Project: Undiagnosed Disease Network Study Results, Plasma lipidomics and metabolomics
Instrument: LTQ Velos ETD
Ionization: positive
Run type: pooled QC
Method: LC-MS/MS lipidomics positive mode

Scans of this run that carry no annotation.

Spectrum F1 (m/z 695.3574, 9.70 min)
(677.5219, 1000) | (635.3954, 592) | (565.2853, 543) | (637.4434, 442) | (621.4404, 355) | (451.2324, 275) | (591.3820, 258) | (651.5219, 254) | (581.2639, 241) | (491.2811, 223) | (678.5051, 219) | (619.2227, 219) | (607.3119, 217) | (365.1570, 211)

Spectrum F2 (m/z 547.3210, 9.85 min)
(529.5057, 1000) | (530.4261, 440) | (528.6677, 349) | (487.3487, 287) | (489.3915, 186) | (417.3509, 152) | (459.2885, 138) | (512.3143, 106) | (511.4578, 95) | (503.4398, 91) | (309.3405, 88) | (538.7529, 81) | (515.4047, 64) | (447.3994, 61)

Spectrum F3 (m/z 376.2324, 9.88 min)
(359.2209, 1000) | (157.0587, 550) | (341.1083, 469) | (99.0472, 398) | (358.3987, 378) | (113.1111, 135) | (97.1175, 132) | (123.1545, 115) | (299.1952, 112) | (316.3213, 105) | (169.0796, 101) | (115.1372, 83) | (141.1081, 77) | (101.0791, 68)

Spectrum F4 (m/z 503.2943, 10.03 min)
(485.4206, 1000) | (467.3682, 308) | (486.3517, 263) | (484.5686, 153) | (443.1691, 146) | (415.3007, 140) | (445.3210, 113) | (457.3923, 105) | (373.3009, 96) | (459.3919, 84) | (371.3109, 71) | (468.3455, 62) | (389.3426, 55) | (449.5135, 50)

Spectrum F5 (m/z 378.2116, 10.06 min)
(361.2665, 1000) | (360.3357, 944) | (97.0739, 550) | (99.0999, 453) | (123.0688, 430) | (115.1375, 412) | (111.1063, 370) | (157.0866, 363) | (101.1200, 323) | (113.1278, 310) | (141.1063, 283) | (343.3214, 265) | (318.1368, 264) | (248.2235, 221)

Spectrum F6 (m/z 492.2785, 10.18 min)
(474.4297, 1000) | (475.2608, 433) | (473.4624, 374) | (432.3534, 251) | (457.2963, 173) | (362.2900, 146) | (456.3709, 100) | (431.1738, 97) | (157.0669, 64) | (447.3821, 62) | (483.9221, 60) | (483.1149, 58) | (113.1259, 57) | (403.4030, 56)

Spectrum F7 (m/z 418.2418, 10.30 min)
(123.0806, 1000) | (109.1010, 897) | (95.0854, 876) | (123.1166, 806) | (401.3092, 498) | (149.0239, 483) | (109.0652, 386) | (359.1530, 354) | (317.3340, 344) | (101.0594, 337) | (401.2567, 330) | (100.0465, 316) | (301.2606, 304) | (125.0952, 299)

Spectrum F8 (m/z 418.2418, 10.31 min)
(401.3479, 1000) | (402.2449, 355) | (363.2697, 284) | (383.2604, 187) | (359.2689, 178) | (275.0978, 163) | (400.6592, 160) | (361.3053, 120) | (373.3702, 108) | (331.3617, 104) | (123.0820, 97) | (148.9549, 83) | (293.3001, 83) | (384.3569, 81)

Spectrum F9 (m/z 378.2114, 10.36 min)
(360.3000, 1000) | (361.2421, 822) | (99.0407, 590) | (157.0670, 489) | (115.1018, 390) | (141.1440, 313) | (113.1206, 310) | (123.0436, 292) | (111.1228, 289) | (359.3401, 288) | (101.1407, 262) | (248.1769, 242) | (343.2799, 222) | (318.1593, 181)

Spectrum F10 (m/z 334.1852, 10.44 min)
(317.2496, 1000) | (316.3309, 712) | (171.1964, 286) | (169.1550, 271) | (115.0610, 270) | (113.1337, 258) | (149.1135, 246) | (97.1264, 239) | (99.1143, 217) | (157.1914, 213) | (101.1126, 186) | (123.1595, 182) | (299.2211, 162) | (167.1678, 152)

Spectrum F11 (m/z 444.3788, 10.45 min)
(427.2414, 1000) | (426.3237, 261) | (409.2446, 170) | (311.2673, 163) | (325.3499, 109) | (381.2224, 71) | (399.2975, 61) | (367.2578, 57) | (384.2486, 55) | (324.4007, 46) | (369.2683, 40) | (169.0337, 40) | (385.1673, 36) | (123.0023, 33)

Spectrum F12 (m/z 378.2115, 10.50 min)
(360.3112, 1000) | (361.2297, 788) | (99.1322, 631) | (141.1214, 418) | (115.1056, 384) | (157.0885, 354) | (113.1178, 333) | (123.1509, 300) | (248.1654, 280) | (359.4159, 279) | (343.0602, 278) | (111.1421, 263) | (101.0647, 194) | (109.0704, 180)

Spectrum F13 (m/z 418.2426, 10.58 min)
(109.1007, 1000) | (95.0851, 851) | (123.0802, 826) | (151.1477, 561) | (401.2949, 497) | (135.1160, 495) | (123.1158, 470) | (359.1822, 431) | (153.0886, 410) | (109.0649, 398) | (361.1750, 380) | (303.3621, 364) | (172.2209, 356) | (236.1053, 339)

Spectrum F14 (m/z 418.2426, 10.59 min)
(401.3549, 1000) | (402.2996, 314) | (363.2858, 254) | (359.1435, 186) | (361.2256, 130) | (375.2735, 123) | (373.4283, 122) | (400.3417, 114) | (275.1926, 111) | (331.3163, 111) | (383.3092, 109) | (391.4118, 91) | (384.2261, 86) | (387.3703, 71)

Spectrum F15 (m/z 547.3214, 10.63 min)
(529.4894, 1000) | (530.3677, 381) | (528.4849, 324) | (417.2451, 198) | (487.3101, 181) | (459.2917, 149) | (511.4468, 139) | (489.3481, 88) | (512.2767, 77) | (538.7219, 67) | (433.3017, 63) | (503.3814, 62) | (305.2591, 53) | (447.3091, 50)

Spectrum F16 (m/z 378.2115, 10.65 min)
(360.2859, 1000) | (361.3031, 824) | (248.1789, 408) | (115.1461, 407) | (157.1578, 391) | (141.1342, 304) | (123.0981, 255) | (101.1150, 229) | (95.1183, 222) | (289.3238, 196) | (318.1370, 191) | (343.1722, 186) | (137.1273, 162) | (111.0751, 142)

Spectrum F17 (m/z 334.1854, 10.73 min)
(317.2166, 1000) | (316.3204, 794) | (97.1066, 348) | (171.2052, 305) | (169.1617, 267) | (113.1260, 261) | (299.2068, 235) | (99.1263, 187) | (111.1214, 171) | (157.1315, 155) | (123.1620, 152) | (149.0956, 142) | (167.1562, 139) | (257.1758, 137)

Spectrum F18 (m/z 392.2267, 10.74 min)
(374.3156, 1000) | (375.2775, 980) | (149.0104, 460) | (373.3594, 448) | (280.2289, 418) | (357.1697, 409) | (113.0502, 346) | (150.0662, 276) | (332.2078, 273) | (99.0855, 211) | (166.9730, 201) | (279.1696, 200) | (157.0379, 187) | (262.2002, 171)

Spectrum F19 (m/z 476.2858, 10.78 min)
(459.4189, 1000) | (460.3095, 337) | (458.6667, 212) | (417.3218, 170) | (441.3821, 100) | (419.3244, 94) | (347.3307, 67) | (403.3327, 67) | (431.4633, 67) | (389.3456, 61) | (468.8391, 49) | (363.2755, 45) | (113.0419, 44) | (377.2041, 43)

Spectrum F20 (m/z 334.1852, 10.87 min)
(317.1382, 1000) | (316.1961, 513) | (97.1134, 269) | (169.1326, 234) | (171.1371, 224) | (157.1208, 206) | (113.0712, 199) | (167.0797, 184) | (99.1116, 164) | (299.2363, 154) | (109.1284, 150) | (298.2475, 122) | (149.1601, 122) | (115.1063, 112)

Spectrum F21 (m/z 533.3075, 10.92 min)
(515.4904, 1000) | (524.9712, 298) | (497.5328, 234) | (516.3734, 217) | (514.8140, 183) | (473.2819, 159) | (403.3364, 129) | (475.4233, 107) | (445.2749, 103) | (479.5433, 58) | (459.2822, 51) | (345.1357, 50) | (521.9770, 50) | (487.4405, 49)

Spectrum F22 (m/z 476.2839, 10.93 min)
(459.3762, 1000) | (460.3467, 434) | (417.3394, 184) | (458.4662, 157) | (419.3068, 147) | (441.4214, 121) | (347.2279, 89) | (389.3136, 88) | (433.3543, 75) | (431.4332, 74) | (421.2787, 51) | (123.1397, 46) | (305.2169, 45) | (415.4056, 44)

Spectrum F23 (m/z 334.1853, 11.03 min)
(317.1619, 1000) | (316.1928, 554) | (171.2078, 266) | (169.1546, 174) | (157.1409, 172) | (98.9908, 151) | (101.0651, 146) | (299.1573, 145) | (115.1017, 142) | (215.0141, 136) | (109.1025, 136) | (113.1151, 132) | (111.1407, 129) | (123.0986, 121)

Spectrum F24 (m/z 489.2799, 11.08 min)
(471.3715, 1000) | (472.2779, 292) | (470.5306, 247) | (480.8238, 229) | (429.3103, 149) | (431.3128, 138) | (401.2456, 130) | (317.1835, 102) | (377.2331, 101) | (453.5278, 90) | (359.2617, 89) | (445.3683, 79) | (457.3543, 79) | (357.2496, 67)

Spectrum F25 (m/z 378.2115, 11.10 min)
(360.2458, 1000) | (361.2932, 565) | (99.1136, 395) | (115.0711, 359) | (113.0921, 272) | (97.1342, 270) | (157.0929, 207) | (248.1798, 202) | (343.1938, 197) | (318.1860, 193) | (101.1025, 163) | (123.0682, 163) | (141.0856, 156) | (359.2891, 139)

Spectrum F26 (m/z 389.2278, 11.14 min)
(371.2750, 1000) | (372.2338, 819) | (329.2299, 160) | (149.0591, 146) | (331.2497, 141) | (345.1883, 131) | (353.2490, 131) | (132.1606, 108) | (343.3061, 91) | (354.1763, 87) | (167.0621, 85) | (361.3489, 84) | (123.1070, 78) | (279.1518, 69)

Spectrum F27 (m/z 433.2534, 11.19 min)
(415.3344, 1000) | (416.2534, 935) | (373.2950, 273) | (387.3678, 186) | (312.2802, 171) | (375.3047, 169) | (397.3511, 161) | (320.9507, 144) | (311.3861, 141) | (398.2676, 127) | (414.2995, 121) | (345.3583, 120) | (323.0276, 116) | (389.2621, 85)

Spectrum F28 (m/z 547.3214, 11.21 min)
(529.5076, 1000) | (528.7079, 354) | (530.3957, 305) | (487.2669, 229) | (489.3315, 161) | (417.2632, 147) | (511.4030, 116) | (503.4409, 90) | (459.2984, 88) | (512.3864, 83) | (501.2994, 78) | (485.4233, 68) | (445.4735, 52) | (359.2592, 49)

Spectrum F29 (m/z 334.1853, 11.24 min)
(317.1871, 1000) | (316.2930, 777) | (97.0824, 380) | (169.0725, 265) | (99.1055, 216) | (101.1127, 216) | (215.2440, 210) | (149.0331, 206) | (157.0490, 174) | (167.0981, 168) | (108.9918, 155) | (299.2399, 154) | (123.1652, 152) | (141.1718, 125)

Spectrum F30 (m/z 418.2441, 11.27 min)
(401.3572, 1000) | (402.3308, 293) | (359.3350, 221) | (363.2088, 172) | (331.3078, 131) | (361.2375, 127) | (383.3698, 105) | (195.1385, 100) | (373.3394, 92) | (375.3367, 89) | (357.3866, 88) | (305.1749, 86) | (384.3214, 86) | (358.4156, 70)

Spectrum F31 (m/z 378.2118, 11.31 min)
(360.2719, 1000) | (361.2379, 846) | (99.0567, 623) | (157.0871, 445) | (248.1834, 413) | (115.0674, 397) | (113.0406, 319) | (111.1344, 311) | (318.2194, 307) | (123.1193, 241) | (141.1522, 240) | (101.0916, 235) | (359.3535, 231) | (343.2414, 190)

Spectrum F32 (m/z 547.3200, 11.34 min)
(529.4647, 1000) | (530.4024, 280) | (528.4991, 249) | (487.4074, 200) | (489.4172, 166) | (512.3233, 129) | (511.2996, 125) | (417.4053, 117) | (459.3213, 113) | (503.2324, 89) | (416.7710, 70) | (433.0648, 69) | (473.2717, 58) | (488.5545, 52)

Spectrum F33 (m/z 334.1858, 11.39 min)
(317.2700, 1000) | (316.3026, 704) | (97.0781, 294) | (115.0932, 230) | (99.1379, 205) | (169.1238, 203) | (171.1146, 202) | (299.3064, 190) | (101.0766, 173) | (157.0717, 165) | (113.1107, 158) | (149.1447, 147) | (167.1217, 141) | (271.2711, 105)

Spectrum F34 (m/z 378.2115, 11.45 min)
(360.2718, 1000) | (361.3004, 860) | (99.0723, 630) | (157.0777, 461) | (115.1292, 415) | (112.9951, 359) | (248.1638, 348) | (359.3891, 344) | (97.1166, 323) | (123.0565, 289) | (111.1133, 278) | (343.3460, 232) | (101.0486, 227) | (318.2358, 213)

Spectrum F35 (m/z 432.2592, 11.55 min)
(415.3202, 1000) | (416.2460, 917) | (313.2878, 179) | (373.2455, 149) | (397.3647, 146) | (375.2066, 144) | (321.0533, 137) | (414.4468, 134) | (322.9016, 130) | (387.2813, 113) | (398.1932, 85) | (319.1492, 70) | (141.1431, 69) | (389.2409, 68)

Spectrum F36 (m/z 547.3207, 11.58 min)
(529.4672, 1000) | (530.3888, 336) | (528.4886, 208) | (487.3905, 133) | (511.4817, 126) | (489.3218, 119) | (459.3475, 114) | (417.3865, 114) | (503.3297, 84) | (512.3894, 82) | (501.4538, 76) | (515.4081, 65) | (538.2717, 56) | (431.1841, 53)

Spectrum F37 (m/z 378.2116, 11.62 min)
(360.3097, 1000) | (361.2764, 553) | (99.0231, 416) | (115.0328, 393) | (141.1183, 325) | (157.1788, 309) | (248.2119, 295) | (113.1381, 292) | (123.0645, 229) | (101.0462, 209) | (359.3684, 197) | (343.2003, 186) | (111.0359, 168) | (318.1875, 146)

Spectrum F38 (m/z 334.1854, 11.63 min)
(317.1335, 1000) | (316.2121, 717) | (169.0680, 361) | (101.1248, 301) | (97.1315, 296) | (299.1853, 257) | (113.1330, 247) | (171.1608, 245) | (157.1492, 214) | (215.1495, 210) | (115.0603, 190) | (111.0272, 164) | (141.0714, 163) | (149.0698, 145)

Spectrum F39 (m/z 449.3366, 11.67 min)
(431.2964, 1000) | (389.2497, 221) | (432.2375, 215) | (319.2726, 117) | (361.2722, 115) | (413.4236, 108) | (403.4454, 106) | (391.3949, 91) | (335.1476, 86) | (387.3430, 69) | (414.3093, 58) | (123.1466, 58) | (407.2507, 58) | (279.0904, 57)

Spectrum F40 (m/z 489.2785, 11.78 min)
(335.1158, 1000) | (317.1054, 741) | (204.9806, 388) | (222.9911, 331) | (291.1262, 102) | (353.1270, 99) | (265.0018, 56) | (246.9907, 33) | (241.0022, 31) | (160.9905, 30)

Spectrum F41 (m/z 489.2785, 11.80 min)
(377.1884, 1000) | (317.1385, 716) | (471.4163, 275) | (335.1428, 167) | (480.9377, 124) | (472.3157, 105) | (429.3373, 58) | (264.9105, 53) | (470.5090, 44) | (359.3053, 37) | (453.4691, 35) | (431.3017, 32) | (439.4661, 32)

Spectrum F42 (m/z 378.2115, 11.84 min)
(360.3237, 1000) | (361.2244, 664) | (99.0733, 559) | (248.2274, 441) | (157.0249, 416) | (115.1160, 389) | (113.1443, 355) | (141.1204, 272) | (111.0632, 263) | (318.1347, 262) | (101.1387, 255) | (343.2981, 214) | (359.2351, 194) | (159.1604, 189)

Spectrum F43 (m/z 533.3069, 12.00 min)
(515.4771, 1000) | (524.8193, 412) | (516.3928, 250) | (473.3876, 173) | (497.5097, 144) | (403.3116, 137) | (514.5044, 128) | (475.3718, 123) | (445.3989, 117) | (521.9576, 87) | (489.3727, 84) | (459.1712, 83) | (498.3247, 78) | (417.4412, 74)

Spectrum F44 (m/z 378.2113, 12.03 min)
(360.3058, 1000) | (361.2204, 780) | (99.1007, 457) | (97.1177, 426) | (115.0222, 391) | (113.0763, 366) | (157.0475, 331) | (123.1057, 318) | (101.1009, 246) | (318.2498, 240) | (248.2713, 213) | (141.1635, 168) | (343.0594, 164) | (359.3328, 135)

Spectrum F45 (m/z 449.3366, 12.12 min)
(431.4163, 1000) | (389.3397, 265) | (432.2526, 221) | (413.2712, 159) | (391.2975, 135) | (403.3749, 127) | (361.3588, 122) | (430.7471, 113) | (319.2145, 78) | (335.1806, 78) | (349.3463, 68) | (277.1381, 65) | (305.2203, 64) | (405.3227, 58)

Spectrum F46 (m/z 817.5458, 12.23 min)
(632.4244, 1000) | (576.3066, 824) | (688.4146, 237) | (631.7403, 142) | (219.1950, 91)

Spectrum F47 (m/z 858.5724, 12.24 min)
(840.8857, 1000) | (798.7924, 657) | (728.4604, 359) | (841.7812, 338) | (800.7245, 290) | (809.1565, 253) | (760.2880, 252) | (814.0908, 246) | (823.6271, 211) | (826.8169, 204) | (773.5556, 204) | (670.5491, 197) | (239.1076, 193) | (824.7891, 187)

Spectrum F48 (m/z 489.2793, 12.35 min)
(471.4252, 1000) | (480.8772, 508) | (377.1667, 397) | (472.3967, 287) | (317.1318, 272) | (429.3428, 213) | (470.5599, 131) | (431.4528, 127) | (401.2744, 112) | (359.1270, 106) | (453.3542, 100) | (335.1941, 83) | (457.4039, 69) | (454.3311, 68)

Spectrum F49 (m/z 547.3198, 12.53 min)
(529.4495, 1000) | (530.4605, 468) | (528.6396, 255) | (487.3103, 203) | (511.4294, 164) | (417.3065, 154) | (489.3122, 129) | (459.2780, 102) | (501.3985, 94) | (503.3351, 92) | (512.3514, 87) | (470.3459, 62) | (538.9336, 59) | (435.2801, 51)

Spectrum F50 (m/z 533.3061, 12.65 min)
(515.4362, 1000) | (473.2798, 394) | (524.9424, 370) | (516.3962, 271) | (497.4039, 200) | (403.3090, 162) | (514.2969, 154) | (475.4398, 150) | (445.2262, 131) | (521.7827, 108) | (498.2850, 101) | (487.3614, 101) | (489.2855, 96) | (474.5156, 87)

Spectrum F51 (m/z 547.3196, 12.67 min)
(529.4512, 1000) | (530.3645, 416) | (528.5153, 297) | (487.4027, 164) | (489.2404, 160) | (417.3190, 135) | (459.4704, 116) | (503.4361, 95) | (511.5564, 78) | (538.3817, 72) | (539.0129, 65) | (486.7393, 59) | (419.3538, 57) | (518.8190, 56)

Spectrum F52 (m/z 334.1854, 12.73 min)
(317.1324, 1000) | (316.2625, 795) | (97.1221, 458) | (101.0726, 421) | (169.1301, 404) | (171.1217, 359) | (113.0631, 308) | (299.1872, 300) | (157.1219, 279) | (99.0933, 253) | (149.1746, 229) | (167.1276, 214) | (204.1852, 196) | (274.1834, 188)

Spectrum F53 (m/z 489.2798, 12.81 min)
(377.1870, 1000) | (433.2492, 237) | (321.1247, 176) | (335.1162, 163) | (317.1058, 115) | (204.9804, 55) | (222.9908, 53) | (133.0857, 40) | (471.4189, 31) | (400.9829, 30)

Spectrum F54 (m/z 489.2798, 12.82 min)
(433.2423, 1000) | (471.3675, 365) | (480.8018, 209) | (377.1340, 200) | (472.3453, 150) | (431.3259, 95) | (317.0938, 94) | (401.1071, 62) | (429.3636, 56) | (454.3277, 51) | (453.4202, 49) | (335.0649, 41) | (445.3359, 38) | (123.0519, 37)

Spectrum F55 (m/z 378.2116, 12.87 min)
(361.1995, 1000) | (360.2786, 945) | (99.1086, 744) | (97.0335, 708) | (115.0397, 547) | (157.0930, 544) | (248.1708, 440) | (123.0224, 344) | (101.0623, 338) | (113.0485, 329) | (359.3654, 317) | (141.0554, 309) | (318.1622, 301) | (332.2997, 179)

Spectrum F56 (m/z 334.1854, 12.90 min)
(317.1685, 1000) | (316.2365, 957) | (171.1367, 406) | (97.0414, 378) | (299.2148, 301) | (115.1399, 274) | (101.0309, 271) | (157.1393, 258) | (99.0951, 254) | (167.1166, 232) | (123.0899, 232) | (169.1534, 230) | (141.1666, 209) | (113.0666, 200)

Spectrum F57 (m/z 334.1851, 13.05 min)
(317.2089, 1000) | (316.1245, 797) | (101.0475, 296) | (167.0844, 278) | (115.1046, 239) | (109.0583, 224) | (171.0611, 223) | (97.0563, 216) | (299.1635, 203) | (169.1671, 197) | (99.0751, 178) | (274.2267, 164) | (113.0476, 159) | (157.1239, 157)

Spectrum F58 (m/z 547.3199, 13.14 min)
(529.4717, 1000) | (530.3910, 451) | (528.4907, 255) | (487.2310, 221) | (417.3021, 192) | (459.4105, 138) | (489.3584, 127) | (512.2987, 113) | (511.3900, 95) | (538.6914, 78) | (473.3412, 77) | (503.4687, 75) | (501.4512, 72) | (515.4405, 59)

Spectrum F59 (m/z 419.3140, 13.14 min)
(149.0231, 1000) | (419.3087, 585) | (109.1008, 115) | (123.0802, 97) | (167.0347, 83) | (401.3032, 72) | (99.0440, 70) | (123.1163, 64) | (331.2977, 47) | (370.0239, 46) | (93.1267, 45) | (95.0856, 44) | (359.1906, 44) | (111.0803, 42)

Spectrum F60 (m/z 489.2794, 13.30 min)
(471.3137, 1000) | (472.3841, 421) | (480.8102, 379) | (377.1526, 270) | (429.2567, 253) | (317.1735, 245) | (431.3708, 148) | (454.2686, 110) | (401.1805, 109) | (453.4026, 99) | (359.2931, 79) | (445.2928, 78) | (447.0100, 75) | (357.2569, 73)

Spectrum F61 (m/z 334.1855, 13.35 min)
(317.1371, 1000) | (316.2163, 593) | (101.0551, 370) | (157.0652, 254) | (113.0984, 232) | (299.2368, 198) | (149.1179, 194) | (109.0915, 185) | (169.1554, 171) | (99.1071, 165) | (215.2253, 158) | (274.1833, 142) | (167.1076, 134) | (141.1678, 126)

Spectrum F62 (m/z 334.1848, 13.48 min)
(317.2820, 1000) | (316.2158, 673) | (171.0615, 247) | (101.0957, 229) | (169.1031, 195) | (97.1110, 186) | (157.1425, 183) | (215.2247, 181) | (113.1147, 165) | (149.0769, 153) | (204.1801, 140) | (274.3157, 132) | (276.2090, 124) | (123.1537, 118)

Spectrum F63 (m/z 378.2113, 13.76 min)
(360.3489, 1000) | (361.2707, 800) | (99.1321, 558) | (157.1090, 550) | (113.0467, 394) | (115.0873, 390) | (97.0387, 365) | (359.3085, 291) | (318.2497, 277) | (248.2791, 247) | (141.1003, 242) | (122.9371, 206) | (343.2721, 187) | (101.1258, 170)

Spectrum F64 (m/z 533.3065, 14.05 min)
(515.4628, 1000) | (524.8945, 511) | (516.4108, 357) | (473.3745, 254) | (475.1815, 247) | (514.5718, 170) | (497.3242, 163) | (403.2631, 158) | (498.3729, 136) | (445.4418, 129) | (459.3169, 78) | (255.2044, 76) | (487.4085, 73) | (345.1346, 69)

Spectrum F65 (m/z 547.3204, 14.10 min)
(529.4723, 1000) | (530.3185, 646) | (417.3182, 296) | (528.5803, 291) | (487.2216, 220) | (489.3175, 172) | (459.3163, 167) | (511.4796, 166) | (512.3051, 164) | (503.1902, 138) | (538.1938, 116) | (357.0708, 87) | (471.3116, 83) | (433.3390, 80)

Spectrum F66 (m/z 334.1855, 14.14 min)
(317.3183, 1000) | (316.3384, 839) | (169.1037, 345) | (171.0941, 344) | (115.0034, 257) | (101.0604, 242) | (149.0312, 231) | (157.1187, 181) | (215.1003, 171) | (113.1165, 168) | (274.2684, 150) | (271.1710, 148) | (299.2356, 146) | (167.0693, 140)

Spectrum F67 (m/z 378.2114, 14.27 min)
(360.3066, 1000) | (361.2384, 794) | (112.9978, 449) | (157.0222, 409) | (115.1454, 379) | (248.1702, 350) | (114.1292, 293) | (141.1313, 283) | (123.1402, 279) | (317.9904, 263) | (101.1198, 225) | (111.1225, 205) | (95.1101, 205) | (343.2029, 180)

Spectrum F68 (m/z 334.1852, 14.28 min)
(317.1945, 1000) | (316.2038, 784) | (169.1662, 374) | (171.1771, 363) | (115.1272, 308) | (99.0896, 301) | (299.1212, 253) | (113.0343, 207) | (157.0117, 206) | (149.0927, 189) | (167.0897, 155) | (111.1270, 141) | (274.2112, 138) | (278.1037, 135)

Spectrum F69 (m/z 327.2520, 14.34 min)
(127.1054, 1000) | (309.2173, 165) | (109.1209, 140) | (250.9752, 125) | (267.1334, 79) | (133.0744, 51) | (239.1759, 47) | (253.1699, 42) | (197.0830, 38) | (281.2839, 36)

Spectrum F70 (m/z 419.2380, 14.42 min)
(275.1273, 1000) | (401.3265, 1000) | (127.1021, 710) | (293.1661, 319) | (402.2258, 313) | (148.9833, 305) | (363.2203, 163) | (359.1397, 137) | (331.3800, 130) | (383.3046, 115) | (361.3174, 114) | (289.1255, 108) | (375.1328, 88) | (373.3683, 82)

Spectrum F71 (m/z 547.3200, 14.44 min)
(529.4539, 1000) | (530.3608, 423) | (528.6296, 294) | (417.2946, 176) | (487.3785, 147) | (489.4290, 147) | (459.3927, 134) | (511.1596, 123) | (503.4166, 86) | (305.1667, 68) | (512.3227, 64) | (485.4911, 55) | (473.3589, 53) | (501.3905, 51)

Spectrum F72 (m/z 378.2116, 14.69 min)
(360.2574, 1000) | (361.2009, 967) | (99.0287, 565) | (157.1593, 496) | (115.1517, 469) | (359.3358, 365) | (343.2274, 335) | (97.0796, 328) | (113.0441, 310) | (248.1441, 309) | (318.2581, 308) | (111.0769, 306) | (141.1679, 224) | (123.1469, 223)

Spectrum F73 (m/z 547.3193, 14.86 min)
(529.4384, 1000) | (530.3481, 418) | (528.5923, 258) | (417.1523, 251) | (489.4181, 163) | (538.5051, 156) | (503.4018, 122) | (487.4984, 117) | (511.4751, 97) | (473.3750, 94) | (512.2180, 71) | (447.4037, 70) | (485.4035, 70) | (486.6897, 68)

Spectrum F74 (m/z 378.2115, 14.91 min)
(360.3293, 1000) | (361.2527, 578) | (115.0753, 361) | (157.0512, 359) | (248.1240, 337) | (99.0427, 324) | (123.0985, 266) | (113.0791, 237) | (141.0532, 229) | (97.1272, 215) | (343.2267, 211) | (137.0023, 198) | (318.1365, 192) | (101.0886, 170)

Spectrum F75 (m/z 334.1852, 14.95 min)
(316.2877, 1000) | (317.1956, 940) | (101.0790, 466) | (169.1270, 389) | (171.0536, 347) | (97.1072, 298) | (113.0756, 283) | (115.1020, 278) | (157.0791, 263) | (299.2734, 249) | (274.1926, 243) | (167.0588, 221) | (99.1192, 217) | (149.1470, 171)

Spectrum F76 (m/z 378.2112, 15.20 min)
(360.2798, 1000) | (99.0772, 499) | (361.2542, 434) | (115.0383, 323) | (141.1819, 279) | (157.0547, 274) | (248.1931, 265) | (359.2862, 234) | (101.0746, 224) | (343.1962, 184) | (342.4177, 132) | (318.2447, 132) | (319.2802, 126) | (113.0745, 122)

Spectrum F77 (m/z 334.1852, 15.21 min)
(317.1884, 1000) | (316.2279, 985) | (101.0760, 411) | (115.1424, 303) | (299.2504, 300) | (171.1967, 294) | (149.1169, 262) | (215.1845, 260) | (169.1933, 226) | (113.1235, 226) | (157.1818, 207) | (274.2658, 185) | (167.2026, 183) | (306.2873, 146)

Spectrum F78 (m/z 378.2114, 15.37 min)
(360.3149, 1000) | (361.2446, 971) | (99.0698, 867) | (113.0739, 451) | (115.1351, 437) | (157.1042, 406) | (141.0414, 374) | (123.1568, 369) | (359.3710, 361) | (248.2287, 347) | (101.1051, 321) | (318.1962, 293) | (343.3171, 185) | (95.1159, 168)

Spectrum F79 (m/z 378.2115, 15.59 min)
(360.3116, 1000) | (361.2259, 780) | (369.4034, 561) | (157.1458, 458) | (115.1275, 452) | (99.0398, 450) | (113.0268, 433) | (248.2144, 396) | (123.0886, 318) | (318.2104, 295) | (101.1044, 279) | (141.0019, 258) | (111.1249, 232) | (95.0979, 213)

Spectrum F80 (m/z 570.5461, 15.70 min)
(272.3378, 1000) | (553.5537, 529) | (225.2267, 395) | (254.3154, 174) | (496.5989, 146) | (328.3823, 129) | (552.5773, 121) | (135.1292, 86) | (271.2201, 83) | (123.1129, 57) | (149.1884, 56) | (121.1028, 45) | (311.3653, 43) | (535.3937, 43)

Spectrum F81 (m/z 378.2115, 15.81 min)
(360.3267, 1000) | (361.2994, 643) | (99.1302, 512) | (359.4200, 371) | (157.0157, 368) | (141.1270, 297) | (248.1154, 280) | (123.1179, 257) | (115.1304, 231) | (318.3836, 218) | (113.0604, 206) | (95.1192, 179) | (343.2260, 161) | (196.1644, 147)

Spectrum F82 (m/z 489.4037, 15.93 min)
(431.3798, 1000) | (471.5179, 132) | (480.9086, 113) | (472.3714, 60) | (470.8800, 47) | (317.1950, 40) | (377.2296, 37)

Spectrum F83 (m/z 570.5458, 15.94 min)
(272.3018, 1000) | (225.1826, 460) | (254.2558, 200) | (514.3014, 186) | (328.3236, 147) | (496.5376, 132) | (553.4459, 119) | (453.3337, 99) | (135.1141, 73) | (271.2959, 69) | (149.1315, 46) | (137.0918, 45) | (123.0902, 43) | (552.5572, 41)

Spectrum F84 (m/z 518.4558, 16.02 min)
(431.4499, 1000) | (501.3535, 265) | (500.6639, 184) | (483.3929, 94) | (280.3496, 52) | (262.2964, 37)

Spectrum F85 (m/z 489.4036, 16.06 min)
(431.4516, 1000) | (471.5435, 297) | (480.9372, 223) | (472.3856, 142) | (447.5070, 93) | (429.3548, 51) | (479.8650, 50) | (478.2318, 45) | (425.3564, 38) | (359.3692, 37) | (373.3536, 35) | (401.4098, 31)

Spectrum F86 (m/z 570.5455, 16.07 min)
(272.2977, 1000) | (225.2367, 498) | (254.2806, 217) | (328.3372, 162) | (496.5454, 145) | (135.1071, 93) | (271.3325, 80) | (553.5205, 69) | (123.1100, 58) | (137.1052, 56) | (149.1364, 50) | (121.0795, 44) | (207.2417, 36) | (514.5450, 34)

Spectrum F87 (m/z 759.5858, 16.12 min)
(184.0732, 1000) | (123.0415, 93) | (281.0506, 92) | (149.0445, 86) | (181.0840, 78) | (299.0616, 67) | (416.0406, 66) | (195.0987, 65) | (639.4405, 65) | (474.4693, 60) | (640.4498, 60) | (185.0772, 58) | (699.4667, 58) | (700.4610, 50)

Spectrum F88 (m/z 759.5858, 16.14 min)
(699.5187, 1000) | (741.6025, 858) | (504.1108, 656) | (700.5146, 601) | (629.4036, 585) | (701.5356, 442) | (281.0876, 424) | (502.9865, 392) | (184.0197, 390) | (742.5664, 381) | (740.8737, 333) | (430.0698, 328) | (635.4758, 305) | (383.2974, 267)

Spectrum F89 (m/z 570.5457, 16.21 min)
(225.1776, 1000) | (553.5204, 322) | (328.4053, 317) | (496.5865, 268) | (135.1463, 191) | (121.1613, 97) | (283.3335, 76) | (514.7046, 74) | (125.1063, 55)

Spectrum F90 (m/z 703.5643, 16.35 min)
(184.0925, 1000) | (185.0496, 198) | (684.6633, 136) | (685.6690, 49)

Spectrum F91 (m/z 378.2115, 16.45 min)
(360.3154, 1000) | (361.3038, 716) | (99.0194, 595) | (97.0797, 388) | (115.1047, 339) | (113.0368, 322) | (123.1340, 316) | (157.0675, 295) | (248.2662, 227) | (141.1346, 203) | (369.4213, 195) | (359.4382, 163) | (343.2605, 152) | (151.1953, 135)
